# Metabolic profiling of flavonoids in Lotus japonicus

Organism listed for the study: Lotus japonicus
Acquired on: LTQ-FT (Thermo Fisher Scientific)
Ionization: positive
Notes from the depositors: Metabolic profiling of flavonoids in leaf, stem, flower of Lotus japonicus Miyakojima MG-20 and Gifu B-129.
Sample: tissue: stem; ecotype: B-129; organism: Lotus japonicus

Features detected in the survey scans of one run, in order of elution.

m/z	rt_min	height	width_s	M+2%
1015.187	28.55	2.3e4	17	-
535.056	28.57	1.3e5	19	7
508.096	28.57	2.9e4	15	-
740.677	28.58	5.6e4	16	-
628.129	28.58	3.3e4	16	-
860.209	28.58	2.2e4	14	-
741.178	28.60	2.4e4	13	-
258.098	28.62	8.8e4	8	-
481.136	28.62	7.7e4	14	-
766.170	28.62	3.4e4	18	-
463.117	28.62	3.3e4	14	-
978.294	28.62	2.4e4	12	-
620.644	28.63	1.4e5	16	-
498.163	28.63	1.0e5	15	5
738.228	28.63	2.2e4	15	-
467.121	28.65	1.3e5	18	-
632.126	28.65	2.2e4	14	-
740.175	28.66	7.1e4	15	-
250.210	28.66	5.1e4	9	-
635.166	28.68	5.7e4	14	-
515.134	28.68	2.6e4	15	-
755.199	28.68	2.4e4	15	-
512.093	28.68	2.1e4	15	-
546.051	28.68	2.1e4	19	-
856.293	28.69	6.0e4	8	-
504.122	28.69	3.8e4	17	-
387.203	28.69	2.7e4	8	-
765.166	28.71	1.0e5	18	-
252.218	28.71	6.1e4	6	-
745.160	28.71	3.1e4	19	-
380.579	28.71	2.5e4	21	-
867.219	28.71	2.4e4	9	-
272.193	28.72	4.2e4	5	-
545.047	28.74	9.1e4	20	-
547.046	28.74	5.7e4	19	-
505.095	28.74	3.2e4	21	-
376.034	28.74	2.8e4	17	-
1023.182	28.74	2.6e4	18	-
381.037	28.75	2.9e4	382	-
540.138	28.75	2.5e4	7	-
